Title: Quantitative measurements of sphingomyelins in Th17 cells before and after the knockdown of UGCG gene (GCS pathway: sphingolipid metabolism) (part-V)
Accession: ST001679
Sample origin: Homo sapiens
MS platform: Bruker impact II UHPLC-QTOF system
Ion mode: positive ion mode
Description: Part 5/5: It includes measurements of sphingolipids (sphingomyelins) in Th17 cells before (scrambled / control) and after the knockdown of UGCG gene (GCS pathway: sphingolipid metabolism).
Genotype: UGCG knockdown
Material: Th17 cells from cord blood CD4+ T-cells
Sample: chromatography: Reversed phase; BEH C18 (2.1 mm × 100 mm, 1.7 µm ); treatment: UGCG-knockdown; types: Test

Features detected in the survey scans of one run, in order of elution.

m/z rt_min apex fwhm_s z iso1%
594.156 5.07 7.5e2 3 - -
231.891 5.08 1.5e3 98 - -
681.146 5.08 9.3e2 7 - -
505.392 5.08 7.7e2 4 - -
719.566 5.09 1.2e3 6 1 59
680.476 5.09 1.2e3 11 - -
587.429 5.09 9.4e2 5 2 65
853.600 5.09 8.5e2 6 - -
499.313 5.09 7.4e2 29 - -
252.908 5.10 3.0e3 134 - -
830.581 5.10 1.8e3 7 2 74
425.361 5.11 2.8e3 12 1 31
641.451 5.11 1.3e3 7 1 39
365.317 5.11 7.4e2 4 - -
665.800 5.11 1.3e3 6 3 85
750.561 5.12 2.0e3 5 1 39
809.071 5.12 1.6e3 7 - -
799.563 5.12 7.4e2 14 2 75
565.416 5.13 1.3e3 6 2 46
463.316 5.14 3.6e3 12 1 35
804.607 5.14 1.9e3 9 1 45
716.520 5.14 1.2e3 10 1 60
690.503 5.14 1.2e3 11 - -
263.099 5.14 9.7e2 75 - -
414.429 5.14 9.2e2 5 - -
686.180 5.15 5.0e3 5 1 61
479.369 5.15 3.8e3 5 1 38
651.459 5.15 1.2e3 11 - -
717.550 5.15 9.9e2 6 - -
778.591 5.15 9.8e2 9 1 56
479.481 5.15 8.9e2 5 - -
474.414 5.15 8.7e2 4 - -
505.385 5.16 2.7e3 5 1 40
257.246 5.16 1.3e3 4 - -
366.371 5.16 1.1e3 4 - -
239.888 5.16 9.4e2 94 - -
662.509 5.16 7.9e2 11 - -
439.377 5.16 2.0e3 7 1 35
294.937 5.16 1.3e3 81 - -
500.429 5.16 1.2e3 4 1 41
313.272 5.16 9.4e2 4 - -
573.484 5.16 8.7e2 10 - -
281.209 5.16 8.4e2 12 - -
786.556 5.17 1.8e3 7 2 69
651.126 5.17 1.2e3 9 - -
623.472 5.17 1.0e3 4 - -
871.178 5.18 1.0e3 4 1 80
421.306 5.18 9.0e2 4 - -
465.391 5.18 8.1e2 6 - -
639.450 5.18 7.5e2 7 - -
764.543 5.19 1.6e3 8 2 81
383.349 5.19 1.1e3 8 - -
405.332 5.19 8.9e2 3 - -
946.158 5.19 8.2e2 8 - -
340.355 5.20 2.6e3 5 1 30
652.569 5.20 2.0e3 6 1 47
801.644 5.20 8.0e2 7 1 52
543.402 5.20 7.5e2 5 - -
659.426 5.21 1.1e3 7 1 52
622.444 5.21 9.8e2 11 - -
708.552 5.21 8.1e2 3 - -
297.239 5.21 7.9e2 5 - -
626.213 5.22 4.4e3 4 1 65
762.560 5.22 9.9e2 6 - -
924.145 5.22 8.9e2 10 - -
685.440 5.22 8.1e2 7 1 50
547.373 5.22 9.2e2 11 - -
636.784 5.22 7.9e2 11 3 93
621.773 5.22 7.8e2 12 3 105
536.405 5.23 9.6e2 4 - -
750.561 5.24 3.6e3 4 1 46
923.644 5.24 9.1e2 10 1 70
754.534 5.25 5.6e3 6 1 49
776.577 5.26 4.3e3 6 1 46
317.113 5.27 2.3e3 138 1 19
742.529 5.27 1.4e3 10 2 71
780.550 5.27 5.3e3 12 1 48
607.433 5.27 1.3e3 4 - -
565.470 5.27 1.0e3 5 - -
688.521 5.27 9.8e2 17 - -
808.412 5.27 8.4e2 3 - -
836.460 5.28 4.4e3 4 1 41
1194.804 5.28 4.4e3 4 1 91
585.356 5.28 4.3e3 4 1 33
852.433 5.28 3.1e3 5 1 44
740.425 5.28 2.5e3 4 1 50
564.427 5.28 1.5e3 4 - -
1199.758 5.28 1.2e3 4 1 74
380.333 5.28 1.2e3 14 - -
593.328 5.28 9.5e2 4 - -
901.630 5.28 9.0e2 11 1 78
720.516 5.29 1.5e3 9 2 69
589.458 5.29 1.4e3 5 1 50
710.612 5.29 1.3e3 6 1 43
784.448 5.29 1.2e3 6 1 57
565.355 5.29 7.5e2 51 - -
768.442 5.30 2.1e3 9 - -
902.132 5.31 1.0e3 9 2 68
697.522 5.32 2.8e3 5 1 55
713.496 5.32 2.3e3 5 1 44
863.478 5.33 1.7e3 10 - -
698.503 5.33 1.2e3 4 - -
700.567 5.33 8.4e2 4 - -
481.399 5.33 7.4e2 4 - -
806.565 5.34 3.1e3 7 1 61
773.613 5.34 1.5e3 7 1 48
879.617 5.34 1.3e3 8 2 91
469.328 5.34 1.3e3 10 - -
427.390 5.34 1.2e3 5 - -
537.533 5.34 1.2e3 5 - -
521.339 5.35 3.9e3 5 1 41
485.300 5.35 2.8e3 6 1 38
804.607 5.35 2.2e3 7 1 53
428.387 5.35 1.4e3 5 - -
858.107 5.35 1.2e3 9 - -
275.256 5.35 8.4e2 29 - -
448.348 5.35 7.4e2 12 - -
421.284 5.36 1.2e3 5 - -
803.595 5.36 1.0e3 8 - -
663.452 5.36 9.4e2 40 - -
862.474 5.37 4.1e3 9 - -
878.448 5.37 2.9e3 10 1 53
719.506 5.37 7.8e2 9 - -
794.497 5.38 3.9e3 15 - -
562.564 5.38 2.5e3 4 1 46
712.489 5.38 1.8e3 4 - -
810.463 5.38 1.3e3 11 1 72
564.249 5.38 4.9e3 4 1 56
802.591 5.38 2.1e3 8 - -
857.605 5.38 1.5e3 7 1 59
769.443 5.38 1.2e3 9 - -
834.428 5.38 8.3e2 9 1 47
527.432 5.38 7.6e2 91 - -
766.441 5.39 4.7e3 9 1 40
621.426 5.39 1.2e3 7 1 63
442.401 5.39 8.0e2 18 - -
888.491 5.40 2.4e3 10 1 55
879.738 5.40 1.2e3 4 1 68
509.359 5.40 8.9e2 3 - -
933.769 5.41 4.1e3 4 1 63
792.457 5.41 3.6e3 12 1 53
738.503 5.41 3.4e3 6 1 53
820.506 5.41 2.3e3 13 1 53
795.502 5.41 2.0e3 15 1 46
915.758 5.41 1.2e3 5 1 71
836.476 5.41 9.2e2 9 1 69
778.592 5.41 7.5e2 4 - -
636.456 5.42 2.4e3 5 1 50
599.548 5.42 1.4e3 7 - -
995.689 5.42 1.2e3 4 1 60
704.830 5.42 9.5e2 9 - -
521.416 5.42 7.9e2 5 - -
599.501 5.43 5.3e3 4 1 36
904.463 5.43 2.1e3 12 1 41
885.544 5.43 1.8e3 5 1 51
365.318 5.43 1.1e3 5 - -
836.093 5.43 1.0e3 9 - -
676.489 5.43 8.6e2 18 1 53
859.524 5.43 7.4e2 4 - -
407.328 5.43 1.7e3 4 - -
681.486 5.43 1.6e3 6 1 40
907.525 5.43 1.5e3 4 1 47
523.469 5.43 1.4e3 3 - -
846.519 5.43 1.2e3 9 1 39
645.471 5.43 9.2e2 7 2 66
600.552 5.43 9.2e2 6 - -
408.330 5.43 8.9e2 3 - -
661.469 5.43 8.6e2 8 - -
819.475 5.43 8.0e2 12 - -
509.377 5.43 7.5e2 19 - -
808.566 5.44 5.1e3 5 - -
579.486 5.44 1.8e3 5 1 50
710.470 5.44 1.1e3 8 1 58
581.394 5.45 1.3e3 6 1 45
814.080 5.45 8.9e2 11 2 83
488.292 5.45 8.8e2 4 - -
690.155 5.45 8.6e2 10 - -
914.506 5.45 7.8e2 9 - -
605.452 5.45 7.4e2 7 - -
684.454 5.45 7.3e2 3 - -
764.519 5.46 2.7e3 10 1 59
778.533 5.46 2.4e3 10 1 51
857.511 5.46 1.3e3 9 - -
831.496 5.46 1.2e3 5 1 72
579.417 5.46 9.9e2 18 - -
565.420 5.46 8.6e2 6 - -
809.568 5.47 2.9e3 6 1 51
818.473 5.47 1.5e3 10 - -
382.366 5.47 9.5e2 4 - -
813.578 5.48 1.2e3 8 1 64
631.465 5.48 9.6e2 11 - -
481.470 5.48 8.8e2 4 - -
404.348 5.48 7.9e2 3 - -
689.819 5.49 1.0e3 6 - -
723.537 5.49 9.5e2 7 - -
212.895 5.49 8.2e2 29 - -
325.319 5.49 7.4e2 75 - -
494.563 5.50 3.8e3 4 1 38
791.245 5.50 1.2e3 3 1 67
427.376 5.50 1.1e3 3 - -
